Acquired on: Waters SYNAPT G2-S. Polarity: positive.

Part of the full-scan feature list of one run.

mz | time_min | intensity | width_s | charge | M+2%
94.957 | 5.96 | 3.6e2 | 2 | - | -
104.003 | 5.96 | 3.0e2 | 4 | - | -
97.985 | 5.96 | 2.3e2 | 5 | - | -
319.140 | 5.96 | 1.4e2 | 5 | - | -
231.117 | 5.97 | 3.4e2 | 12 | - | -
312.328 | 5.97 | 2.5e2 | 20 | - | -
585.395 | 5.98 | 1.8e2 | 3 | - | -
174.144 | 5.98 | 1.6e2 | 8 | - | -
174.122 | 5.98 | 7.2e1 | 4 | - | -
192.945 | 5.99 | 3.8e2 | 15 | - | -
130.961 | 5.99 | 3.3e2 | 9 | - | -
222.957 | 5.99 | 2.0e2 | 17 | - | -
204.111 | 5.99 | 1.9e2 | 6 | - | -
156.039 | 6.00 | 4.1e2 | 4 | - | -
136.925 | 6.00 | 1.5e2 | 5 | - | -
114.085 | 6.01 | 4.0e2 | 12 | - | -
229.100 | 6.01 | 1.6e2 | 8 | - | -
179.059 | 6.01 | 1.6e2 | 7 | - | -
183.107 | 6.01 | 4.3e2 | 4 | - | -
181.104 | 6.01 | 3.2e2 | 20 | - | -
192.936 | 6.01 | 2.6e2 | 7 | - | -
99.962 | 6.01 | 2.5e2 | 9 | - | -
95.967 | 6.03 | 2.9e2 | 3 | - | -
150.909 | 6.03 | 2.0e2 | 9 | - | -
144.976 | 6.03 | 1.6e2 | 11 | - | -
218.926 | 6.04 | 2.1e2 | 8 | - | -
172.127 | 6.04 | 1.8e2 | 4 | - | -
126.982 | 6.04 | 1.7e2 | 7 | - | -
115.000 | 6.04 | 1.6e2 | 6 | - | -
136.915 | 6.04 | 1.6e2 | 11 | - | -
184.988 | 6.04 | 1.4e2 | 8 | - | -
134.936 | 6.04 | 1.3e2 | 4 | - | -
114.964 | 6.05 | 3.1e2 | 9 | - | -
112.949 | 6.05 | 2.8e2 | 9 | - | -
118.080 | 6.05 | 1.9e2 | 15 | - | -
281.099 | 6.05 | 1.8e2 | 7 | - | -
88.975 | 6.05 | 1.3e2 | 9 | - | -
391.287 | 6.05 | 8.6e1 | 9 | - | -
200.144 | 6.06 | 3.0e2 | 6 | - | -
109.963 | 6.06 | 2.0e2 | 12 | - | -
167.913 | 6.06 | 1.7e2 | 9 | - | -
272.878 | 6.06 | 1.4e2 | 7 | - | -
214.139 | 6.06 | 1.1e2 | 5 | - | -
161.091 | 6.10 | 3.3e2 | 6 | - | -
166.953 | 6.10 | 2.3e2 | 13 | - | -
183.092 | 6.10 | 1.7e2 | 8 | - | -
177.942 | 6.10 | 1.6e2 | 15 | - | -
158.956 | 6.10 | 1.3e2 | 9 | - | -
175.106 | 6.10 | 1.2e2 | 14 | - | -
140.997 | 6.10 | 1.2e2 | 9 | - | -
154.969 | 6.10 | 8.1e1 | 9 | - | -
133.060 | 6.10 | 7.9e1 | 9 | - | -
201.884 | 6.12 | 2.0e2 | 5 | - | -
229.136 | 6.12 | 1.9e2 | 6 | - | -
307.863 | 6.12 | 1.7e2 | 8 | - | -
142.958 | 6.12 | 1.7e2 | 9 | - | -
122.053 | 6.12 | 1.5e2 | 10 | - | -
88.946 | 6.12 | 1.4e2 | 11 | - | -
186.999 | 6.12 | 1.3e2 | 10 | - | -
195.908 | 6.13 | 4.7e2 | 7 | - | -
100.950 | 6.13 | 4.1e2 | 6 | - | -
130.002 | 6.13 | 1.1e2 | 6 | - | -
229.140 | 6.14 | 1.4e2 | 10 | - | -
215.085 | 6.14 | 1.3e2 | 6 | - | -
119.079 | 6.14 | 9.2e1 | 9 | - | -
313.907 | 6.14 | 8.1e1 | 11 | - | -
174.145 | 6.15 | 1.7e2 | 12 | - | -
142.960 | 6.16 | 2.8e2 | 4 | - | -
130.059 | 6.16 | 8.4e1 | 4 | - | -
413.270 | 6.17 | 2.3e2 | 9 | - | -
201.106 | 6.17 | 2.6e2 | 13 | - | -
173.074 | 6.19 | 4.4e2 | 2 | - | -
344.232 | 6.19 | 1.8e2 | 6 | - | -
367.267 | 6.19 | 1.5e2 | 10 | - | -
209.076 | 6.19 | 1.2e2 | 4 | - | -
365.162 | 6.20 | 4.2e2 | 4 | - | -
135.075 | 6.20 | 2.9e2 | 6 | - | -
429.247 | 6.20 | 2.2e2 | 14 | - | -
312.326 | 6.20 | 2.1e2 | 8 | - | -
187.122 | 6.20 | 1.8e2 | 10 | - | -
236.935 | 6.20 | 1.6e2 | 4 | - | -
229.107 | 6.20 | 1.2e2 | 10 | - | -
184.988 | 6.20 | 8.6e1 | 9 | - | -
192.155 | 6.21 | 4.4e2 | 17 | - | -
284.296 | 6.21 | 2.8e2 | 7 | - | -
172.971 | 6.21 | 2.0e2 | 9 | - | -
214.138 | 6.21 | 2.0e2 | 5 | - | -
138.958 | 6.21 | 1.7e2 | 7 | - | -
105.998 | 6.21 | 1.5e2 | 5 | - | -
209.978 | 6.21 | 1.3e2 | 4 | - | -
125.981 | 6.22 | 4.1e2 | 13 | - | -
250.954 | 6.22 | 1.7e2 | 7 | - | -
223.092 | 6.22 | 1.6e2 | 14 | - | -
194.001 | 6.22 | 1.5e2 | 9 | - | -
423.230 | 6.22 | 1.5e2 | 7 | - | -
192.142 | 6.23 | 1.9e2 | 12 | - | -
133.921 | 6.23 | 1.4e2 | 5 | - | -
133.080 | 6.23 | 9.1e1 | 6 | - | -
284.239 | 6.23 | 3.4e2 | 9 | - | -
302.197 | 6.23 | 3.2e2 | 3 | - | -
187.091 | 6.23 | 1.6e2 | 11 | - | -
222.123 | 6.23 | 1.5e2 | 7 | - | -
121.059 | 6.23 | 1.4e2 | 8 | - | -
140.962 | 6.23 | 1.4e2 | 4 | - | -
137.959 | 6.24 | 4.5e2 | 3 | - | -
114.960 | 6.24 | 3.3e2 | 2 | - | -
172.127 | 6.24 | 1.5e2 | 10 | - | -
320.208 | 6.26 | 2.2e2 | 5 | - | -
192.936 | 6.26 | 1.6e2 | 10 | - | -
98.979 | 6.26 | 1.3e2 | 10 | - | -
257.097 | 6.27 | 1.9e2 | 13 | - | -
208.940 | 6.27 | 1.1e2 | 6 | - | -
174.123 | 6.28 | 1.3e2 | 8 | - | -
317.052 | 6.28 | 1.2e2 | 8 | - | -
197.124 | 6.31 | 2.9e2 | 7 | - | -
124.950 | 6.31 | 2.3e2 | 5 | - | -
199.146 | 6.31 | 2.1e2 | 6 | - | -
122.054 | 6.31 | 2.0e2 | 8 | - | -
184.882 | 6.31 | 1.6e2 | 10 | - | -
163.106 | 6.31 | 1.4e2 | 8 | - | -
138.965 | 6.32 | 2.2e2 | 7 | - | -
192.143 | 6.34 | 2.0e2 | 15 | - | -
144.977 | 6.34 | 1.7e2 | 6 | - | -
163.034 | 6.34 | 1.6e2 | 16 | - | -
187.123 | 6.34 | 1.6e2 | 3 | - | -
140.996 | 6.34 | 1.6e2 | 6 | - | -
130.060 | 6.34 | 1.1e2 | 8 | - | -
195.908 | 6.35 | 4.1e2 | 7 | - | -
275.082 | 6.35 | 2.0e2 | 8 | - | -
99.957 | 6.35 | 1.2e2 | 5 | - | -
150.122 | 6.36 | 2.7e2 | 4 | - | -
222.956 | 6.36 | 1.8e2 | 10 | - | -
114.961 | 6.36 | 1.6e2 | 4 | - | -
312.327 | 6.37 | 2.7e2 | 16 | - | -
109.963 | 6.37 | 2.5e2 | 8 | - | -
195.997 | 6.37 | 1.4e2 | 7 | - | -
140.956 | 6.37 | 1.2e2 | 6 | - | -
82.007 | 6.37 | 1.1e2 | 9 | - | -
137.036 | 6.37 | 9.1e1 | 10 | - | -
105.027 | 6.38 | 2.0e2 | 11 | - | -
245.131 | 6.38 | 1.8e2 | 6 | - | -
90.970 | 6.38 | 1.3e2 | 19 | - | -
193.925 | 6.38 | 1.1e2 | 11 | - | -
230.888 | 6.39 | 3.0e2 | 28 | - | -
174.143 | 6.39 | 2.7e2 | 23 | - | -
136.925 | 6.39 | 2.1e2 | 17 | - | -
201.884 | 6.39 | 1.6e2 | 30 | - | -
219.895 | 6.39 | 1.1e2 | 4 | - | -
245.135 | 6.40 | 3.1e2 | 14 | - | -
158.955 | 6.40 | 2.5e2 | 8 | - | -
138.985 | 6.40 | 2.4e2 | 8 | - | -
182.132 | 6.40 | 2.1e2 | 4 | - | -
179.057 | 6.40 | 1.1e2 | 5 | - | -
165.987 | 6.40 | 9.7e1 | 5 | - | -
245.892 | 6.40 | 7.7e1 | 7 | - | -
97.985 | 6.41 | 1.4e2 | 15 | - | -
279.863 | 6.41 | 1.4e2 | 10 | - | -
258.885 | 6.41 | 1.4e2 | 16 | - | -
207.980 | 6.41 | 1.2e2 | 5 | - | -
272.879 | 6.41 | 1.0e2 | 6 | - | -
181.929 | 6.42 | 3.1e2 | 6 | - | -
89.933 | 6.42 | 2.9e2 | 12 | - | -
208.939 | 6.42 | 2.6e2 | 12 | - | -
135.984 | 6.42 | 2.1e2 | 14 | - | -
429.248 | 6.42 | 1.7e2 | 6 | - | -
92.960 | 6.42 | 1.4e2 | 6 | - | -
225.107 | 6.42 | 1.3e2 | 5 | - | -
239.086 | 6.42 | 1.2e2 | 8 | - | -
259.116 | 6.42 | 1.1e2 | 11 | - | -
149.018 | 6.44 | 3.5e2 | 34 | - | -
157.998 | 6.44 | 1.9e2 | 12 | - | -
275.077 | 6.44 | 1.8e2 | 9 | - | -
247.891 | 6.44 | 1.5e2 | 13 | - | -
384.272 | 6.44 | 1.4e2 | 6 | - | -
136.107 | 6.44 | 1.0e2 | 10 | - | -
122.054 | 6.46 | 1.5e2 | 8 | - | -
413.276 | 6.47 | 3.0e2 | 11 | - | -
127.973 | 6.47 | 2.2e2 | 13 | - | -
118.081 | 6.47 | 1.9e2 | 14 | - | -
187.124 | 6.47 | 1.3e2 | 10 | - | -
171.095 | 6.49 | 4.6e2 | 10 | - | -
174.180 | 6.49 | 3.6e2 | 13 | - | -
140.062 | 6.53 | 1.7e2 | 17 | - | -
139.983 | 6.55 | 3.9e2 | 9 | - | -
192.942 | 6.55 | 3.0e2 | 8 | - | -
181.103 | 6.55 | 1.6e2 | 10 | - | -
317.049 | 6.55 | 1.5e2 | 6 | - | -
200.137 | 6.55 | 1.4e2 | 9 | - | -
309.184 | 6.55 | 1.3e2 | 7 | - | -
114.963 | 6.57 | 2.6e2 | 12 | - | -
229.104 | 6.57 | 2.4e2 | 19 | - | -
143.954 | 6.57 | 1.4e2 | 11 | - | -
156.036 | 6.59 | 4.1e2 | 8 | - | -
214.139 | 6.59 | 3.0e2 | 20 | - | -
219.054 | 6.59 | 2.8e2 | 9 | - | -
152.973 | 6.61 | 1.4e2 | 9 | - | -
173.043 | 6.61 | 1.3e2 | 22 | - | -
175.108 | 6.61 | 1.2e2 | 8 | - | -
222.957 | 6.61 | 9.0e1 | 7 | - | -
190.930 | 6.63 | 4.1e2 | 13 | - | -
300.200 | 6.65 | 2.6e2 | 6 | - | -
183.110 | 6.65 | 1.8e2 | 7 | - | -
115.958 | 6.65 | 1.6e2 | 23 | - | -
191.937 | 6.66 | 3.9e2 | 24 | - | -
231.086 | 6.66 | 2.1e2 | 13 | - | -
231.096 | 6.68 | 4.3e2 | 11 | - | -
138.983 | 6.68 | 2.4e2 | 18 | - | -
167.912 | 6.68 | 1.7e2 | 33 | - | -
127.972 | 6.68 | 1.7e2 | 13 | - | -
429.250 | 6.68 | 1.7e2 | 8 | - | -
144.076 | 6.68 | 1.5e2 | 7 | - | -
219.896 | 6.68 | 1.4e2 | 15 | - | -
114.958 | 6.69 | 3.4e2 | 5 | - | -
124.951 | 6.69 | 2.8e2 | 6 | - | -
219.053 | 6.73 | 4.5e2 | 8 | - | -
171.146 | 6.73 | 4.2e2 | 6 | - | -
112.949 | 6.73 | 3.7e2 | 10 | - | -
204.112 | 6.73 | 1.4e2 | 12 | - | -
122.053 | 6.73 | 1.4e2 | 5 | - | -
181.104 | 6.74 | 4.8e2 | 7 | - | -
460.322 | 6.74 | 4.7e2 | 4 | - | -
284.237 | 6.74 | 3.7e2 | 25 | - | -
184.882 | 6.74 | 2.2e2 | 6 | - | -
158.091 | 6.76 | 4.0e2 | 18 | - | -
161.007 | 6.76 | 3.8e2 | 18 | - | -
453.219 | 6.76 | 3.7e2 | 7 | - | -
151.919 | 6.76 | 2.3e2 | 11 | - | -
218.924 | 6.76 | 1.7e2 | 13 | - | -
281.097 | 6.76 | 1.4e2 | 17 | - | -
90.970 | 6.76 | 1.2e2 | 5 | - | -
414.276 | 6.76 | 8.9e1 | 7 | - | -
183.096 | 6.77 | 2.1e2 | 10 | - | -
213.107 | 6.79 | 4.7e2 | 7 | - | -
170.090 | 6.79 | 2.0e2 | 11 | - | -
281.053 | 6.79 | 1.8e2 | 6 | - | -
166.953 | 6.79 | 1.7e2 | 6 | - | -
89.064 | 6.79 | 1.3e2 | 15 | - | -
192.946 | 6.82 | 3.7e2 | 14 | - | -
177.123 | 6.82 | 2.8e2 | 10 | - | -
251.123 | 6.82 | 2.0e2 | 12 | - | -
124.080 | 6.82 | 1.6e2 | 12 | - | -
209.980 | 6.82 | 1.3e2 | 8 | - | -
130.001 | 6.82 | 1.2e2 | 15 | - | -
135.075 | 6.84 | 2.6e2 | 12 | - | -
138.966 | 6.84 | 2.1e2 | 15 | - | -
218.116 | 6.84 | 1.8e2 | 11 | - | -
156.074 | 6.84 | 1.8e2 | 7 | - | -
144.976 | 6.84 | 1.6e2 | 24 | - | -
182.957 | 6.86 | 4.7e2 | 9 | - | -
268.910 | 6.86 | 4.4e2 | 12 | - | -
236.936 | 6.86 | 2.2e2 | 27 | - | -
145.029 | 6.86 | 2.1e2 | 13 | - | -
156.956 | 6.86 | 1.9e2 | 8 | - | -
199.175 | 6.88 | 1.8e2 | 8 | - | -
105.946 | 6.88 | 1.3e2 | 11 | - | -
182.186 | 6.88 | 1.3e2 | 8 | - | -
163.032 | 6.88 | 1.2e2 | 9 | - | -
241.882 | 6.88 | 1.2e2 | 14 | - | -
172.129 | 6.94 | 2.1e2 | 33 | - | -
184.882 | 6.94 | 1.9e2 | 6 | - | -
192.937 | 6.94 | 1.3e2 | 6 | - | -
138.982 | 6.94 | 1.3e2 | 6 | - | -
273.131 | 6.94 | 1.3e2 | 8 | - | -
504.356 | 6.95 | 4.2e2 | 2 | - | -
192.141 | 6.95 | 2.2e2 | 11 | - | -
371.233 | 6.95 | 1.2e2 | 5 | - | -
172.972 | 6.96 | 2.0e2 | 16 | - | -
231.095 | 6.96 | 1.8e2 | 10 | - | -
199.178 | 6.96 | 1.4e2 | 5 | - | -
307.862 | 6.96 | 1.2e2 | 5 | - | -
327.205 | 6.96 | 1.0e2 | 7 | - | -
245.135 | 6.97 | 4.2e2 | 8 | - | -
497.251 | 6.97 | 3.4e2 | 3 | - | -
142.962 | 6.97 | 2.9e2 | 10 | - | -
317.052 | 6.97 | 1.9e2 | 5 | - | -
416.235 | 6.97 | 1.7e2 | 5 | - | -
105.027 | 6.98 | 2.6e2 | 23 | - | -
131.924 | 6.98 | 2.5e2 | 12 | - | -
138.985 | 6.98 | 2.4e2 | 14 | - | -
186.999 | 6.98 | 1.8e2 | 4 | - | -
151.917 | 6.99 | 2.5e2 | 22 | - | -
293.110 | 6.99 | 2.1e2 | 19 | - | -
230.888 | 7.01 | 3.7e2 | 17 | - | -
118.058 | 7.01 | 1.9e2 | 6 | - | -
174.123 | 7.01 | 1.8e2 | 22 | - | -
155.112 | 7.01 | 1.4e2 | 5 | - | -
235.044 | 7.01 | 9.4e1 | 5 | - | -
334.225 | 7.02 | 3.9e2 | 4 | - | -
261.128 | 7.02 | 3.7e2 | 5 | - | -
208.940 | 7.02 | 2.2e2 | 8 | - | -
166.954 | 7.02 | 1.5e2 | 12 | - | -
114.085 | 7.02 | 1.3e2 | 8 | - | -
192.943 | 7.04 | 3.7e2 | 6 | - | -
228.231 | 7.04 | 1.6e2 | 9 | - | -
209.075 | 7.04 | 1.1e2 | 11 | - | -
150.123 | 7.05 | 2.5e2 | 5 | - | -
97.955 | 7.05 | 2.2e2 | 31 | - | -
187.122 | 7.05 | 2.0e2 | 6 | - | -
182.186 | 7.05 | 1.8e2 | 6 | - | -
214.141 | 7.05 | 1.6e2 | 6 | - | -
92.959 | 7.05 | 1.4e2 | 21 | - | -
167.990 | 7.05 | 1.1e2 | 6 | - | -
115.957 | 7.07 | 2.4e2 | 4 | - | -
158.091 | 7.07 | 2.3e2 | 19 | - | -
99.962 | 7.07 | 2.3e2 | 15 | - | -
415.261 | 7.07 | 1.7e2 | 5 | - | -
82.006 | 7.07 | 9.7e1 | 10 | - | -
172.107 | 7.08 | 2.0e2 | 17 | - | -
114.956 | 7.08 | 1.7e2 | 10 | - | -
114.061 | 7.08 | 1.2e2 | 6 | - | -
199.091 | 7.10 | 4.6e2 | 11 | - | -
268.911 | 7.10 | 2.4e2 | 25 | - | -
170.091 | 7.10 | 2.3e2 | 13 | - | -
124.960 | 7.10 | 9.0e1 | 11 | - | -
110.002 | 7.10 | 8.6e1 | 8 | - | -
548.379 | 7.12 | 3.1e2 | 6 | - | -
199.145 | 7.12 | 2.5e2 | 13 | - | -
140.062 | 7.12 | 2.3e2 | 24 | - | -
156.076 | 7.12 | 2.0e2 | 13 | - | -
229.102 | 7.12 | 1.9e2 | 14 | - | -
211.093 | 7.12 | 1.8e2 | 6 | - | -
218.927 | 7.12 | 1.6e2 | 11 | - | -
414.273 | 7.12 | 9.0e1 | 8 | - | -
268.907 | 7.16 | 2.1e2 | 7 | - | -
175.106 | 7.16 | 1.3e2 | 9 | - | -
209.926 | 7.17 | 3.0e2 | 13 | - | -
225.106 | 7.17 | 2.2e2 | 9 | - | -
148.034 | 7.17 | 1.8e2 | 8 | - | -
222.122 | 7.17 | 1.6e2 | 8 | - | -
90.970 | 7.17 | 1.3e2 | 9 | - | -
156.037 | 7.19 | 3.6e2 | 18 | - | -
201.884 | 7.19 | 2.6e2 | 6 | - | -
195.119 | 7.19 | 1.9e2 | 5 | - | -
117.929 | 7.19 | 1.8e2 | 14 | - | -
219.897 | 7.19 | 1.3e2 | 9 | - | -
76.998 | 7.19 | 1.3e2 | 11 | - | -
157.077 | 7.20 | 2.4e2 | 10 | - | -
230.887 | 7.20 | 2.4e2 | 19 | - | -
277.098 | 7.20 | 2.3e2 | 8 | - | -
172.129 | 7.20 | 1.4e2 | 9 | - | -
167.089 | 7.20 | 7.6e1 | 5 | - | -
138.967 | 7.22 | 2.6e2 | 4 | - | -
99.506 | 7.22 | 2.5e2 | 15 | - | -
118.080 | 7.22 | 2.2e2 | 9 | - | -
284.296 | 7.23 | 3.1e2 | 10 | - | -
192.144 | 7.23 | 2.2e2 | 11 | - | -
124.081 | 7.23 | 2.1e2 | 9 | - | -
138.980 | 7.23 | 2.0e2 | 9 | - | -
114.084 | 7.23 | 1.8e2 | 9 | - | -
138.958 | 7.23 | 1.4e2 | 10 | - | -
197.129 | 7.23 | 9.4e1 | 9 | - | -
569.327 | 7.25 | 4.5e2 | 6 | - | -
320.208 | 7.25 | 4.1e2 | 3 | - | -
231.117 | 7.25 | 2.4e2 | 11 | - | -
547.349 | 7.25 | 2.1e2 | 7 | - | -
195.099 | 7.25 | 1.5e2 | 12 | - | -
97.985 | 7.26 | 2.3e2 | 7 | - | -
167.911 | 7.26 | 2.1e2 | 7 | - | -
267.121 | 7.26 | 1.7e2 | 13 | - | -
252.024 | 7.28 | 2.6e2 | 4 | - | -
158.956 | 7.28 | 2.5e2 | 24 | - | -
181.927 | 7.28 | 2.4e2 | 8 | - | -
207.981 | 7.28 | 9.4e1 | 12 | - | -
192.945 | 7.29 | 3.9e2 | 16 | - | -
302.080 | 7.29 | 2.1e2 | 12 | - | -
170.974 | 7.29 | 2.0e2 | 13 | - | -
273.129 | 7.29 | 1.7e2 | 8 | - | -
179.060 | 7.29 | 1.7e2 | 14 | - | -
144.987 | 7.29 | 1.6e2 | 11 | - | -
118.058 | 7.31 | 2.6e2 | 18 | - | -
279.863 | 7.31 | 2.3e2 | 14 | - | -
110.001 | 7.31 | 1.4e2 | 7 | - | -
130.002 | 7.31 | 1.3e2 | 5 | - | -
115.959 | 7.32 | 1.9e2 | 10 | - | -
91.048 | 7.32 | 1.6e2 | 14 | - | -
138.965 | 7.32 | 1.4e2 | 7 | - | -
171.095 | 7.32 | 1.2e2 | 17 | - | -
184.108 | 7.36 | 3.2e2 | 6 | - | -
161.091 | 7.36 | 2.0e2 | 18 | - | -
289.162 | 7.37 | 4.4e2 | 21 | - | -
213.041 | 7.37 | 2.8e2 | 8 | - | -
170.094 | 7.37 | 2.0e2 | 14 | - | -
239.085 | 7.39 | 3.0e2 | 14 | - | -
366.144 | 7.39 | 2.7e2 | 23 | - | -
219.055 | 7.39 | 2.3e2 | 7 | - | -
209.111 | 7.39 | 1.6e2 | 9 | - | -
124.949 | 7.39 | 1.4e2 | 23 | - | -
104.064 | 7.40 | 2.1e2 | 8 | - | -
307.863 | 7.40 | 1.7e2 | 4 | - | -
184.880 | 7.42 | 2.0e2 | 11 | - | -
172.972 | 7.42 | 2.0e2 | 19 | - | -
136.926 | 7.42 | 1.7e2 | 14 | - | -
163.034 | 7.42 | 1.6e2 | 6 | - | -
191.937 | 7.43 | 4.1e2 | 14 | - | -
944.390 | 7.43 | 2.6e2 | 19 | - | -
170.090 | 7.43 | 2.4e2 | 4 | - | -
99.962 | 7.43 | 2.3e2 | 46 | - | -
172.128 | 7.43 | 1.4e2 | 32 | - | -
143.102 | 7.45 | 2.0e2 | 7 | - | -
127.025 | 7.46 | 3.8e2 | 5 | - | -
